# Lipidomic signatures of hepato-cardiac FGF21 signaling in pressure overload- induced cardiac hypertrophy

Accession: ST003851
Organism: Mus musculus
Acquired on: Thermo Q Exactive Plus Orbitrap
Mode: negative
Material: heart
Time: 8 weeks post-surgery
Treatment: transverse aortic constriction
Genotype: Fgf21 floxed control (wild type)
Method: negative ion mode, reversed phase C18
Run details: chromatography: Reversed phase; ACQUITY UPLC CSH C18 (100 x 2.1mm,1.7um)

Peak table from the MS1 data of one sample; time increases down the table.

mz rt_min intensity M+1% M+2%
527.0350 5.30 6.3e4 - -
537.0380 5.30 6.0e4 - -
184.8576 5.30 5.8e4 - -
999.4912 5.31 1.5e5 44 -
834.5664 5.31 1.4e5 64 -
964.5386 5.31 9.4e4 54 -
365.0246 5.31 9.0e4 - -
465.0180 5.31 7.6e4 - -
319.0023 5.31 6.9e4 - -
236.9953 5.31 6.5e4 - -
399.0103 5.31 6.5e4 - -
925.4087 5.31 6.2e4 - -
601.0308 5.31 6.0e4 - -
383.0157 5.33 1.0e5 - -
156.0653 5.33 9.2e4 - -
349.0131 5.33 6.5e4 - -
321.0178 5.33 6.3e4 - -
172.0968 5.34 3.8e5 - -
744.4981 5.34 1.2e5 - -
204.9885 5.34 7.7e4 - -
231.0046 5.34 6.7e4 - -
164.9957 5.34 6.6e4 - -
844.5961 5.36 2.5e5 36 -
827.5551 5.36 9.1e4 - -
234.9996 5.36 8.0e4 - -
485.0247 5.36 7.2e4 - -
339.0084 5.39 7.6e4 - -
253.1193 5.39 6.6e4 - -
623.0341 5.39 6.5e4 - -
397.0307 5.39 6.2e4 - -
859.5352 5.40 2.3e5 - -
216.8531 5.40 1.1e5 - -
469.0297 5.40 7.8e4 - -
247.8237 5.40 6.8e4 - -
227.9065 5.40 5.9e4 - -
201.8581 5.41 3.0e5 - -
244.8969 5.41 2.9e5 - -
778.5693 5.41 2.0e5 43 -
198.9034 5.41 1.0e5 - -
217.8776 5.41 8.6e4 - -
732.5644 5.41 7.3e4 - -
177.9074 5.41 6.3e4 - -
892.5472 5.43 1.0e5 51 -
795.5591 5.43 7.5e4 - -
785.5176 5.43 5.8e4 - -
199.8501 5.44 3.5e5 - -
245.8946 5.44 2.7e5 - -
845.4285 5.44 2.3e5 50 29
243.9057 5.44 1.5e5 - -
776.5244 5.44 1.3e5 49 -
198.8635 5.44 1.3e5 - -
240.9111 5.44 6.5e4 - -
429.0369 5.44 6.1e4 - -
264.9907 5.44 6.0e4 - -
304.8660 5.44 6.0e4 - -
258.9008 5.46 1.9e5 - -
447.0276 5.46 8.0e4 - -
158.0810 5.47 3.9e5 - -
790.5396 5.47 3.3e5 47 15
848.5454 5.47 8.9e4 - -
840.6222 5.47 8.9e4 - -
245.0041 5.47 7.2e4 - -
212.9971 5.49 1.0e5 - -
228.9052 5.49 7.5e4 - -
762.5295 5.49 6.4e4 - -
433.0485 5.49 6.1e4 - -
453.0179 5.50 6.8e4 - -
465.0183 5.50 6.0e4 - -
481.0126 5.50 6.0e4 - -
421.0119 5.50 5.9e4 - -
974.4920 5.51 1.6e5 - -
746.6141 5.51 9.9e4 - -
747.6110 5.51 8.0e4 - -
289.0117 5.51 7.9e4 - -
415.0215 5.51 7.9e4 - -
395.0153 5.51 6.6e4 - -
843.5516 5.53 2.2e5 53 -
940.5384 5.53 2.0e5 62 25
763.6041 5.53 1.2e5 - -
356.9993 5.53 1.0e5 - -
894.5491 5.53 9.0e4 63 -
259.0009 5.53 8.1e4 - -
487.0206 5.53 7.7e4 - -
836.5238 5.53 7.1e4 - -
293.1797 5.53 7.0e4 - -
279.0063 5.53 6.3e4 - -
975.4909 5.54 2.1e5 83 24
866.5348 5.54 7.4e4 - -
823.6249 5.54 7.1e4 - -
301.0119 5.54 6.9e4 - -
154.9913 5.54 6.8e4 - -
298.9961 5.54 6.4e4 - -
459.0278 5.54 5.8e4 - -
796.5143 5.55 1.9e5 43 -
342.8556 5.55 1.8e5 - -
816.5328 5.55 1.7e5 49 39
839.6192 5.55 1.5e5 - -
341.0041 5.55 9.4e4 - -
885.5508 5.55 7.8e4 83 -
613.0500 5.55 5.8e4 - -
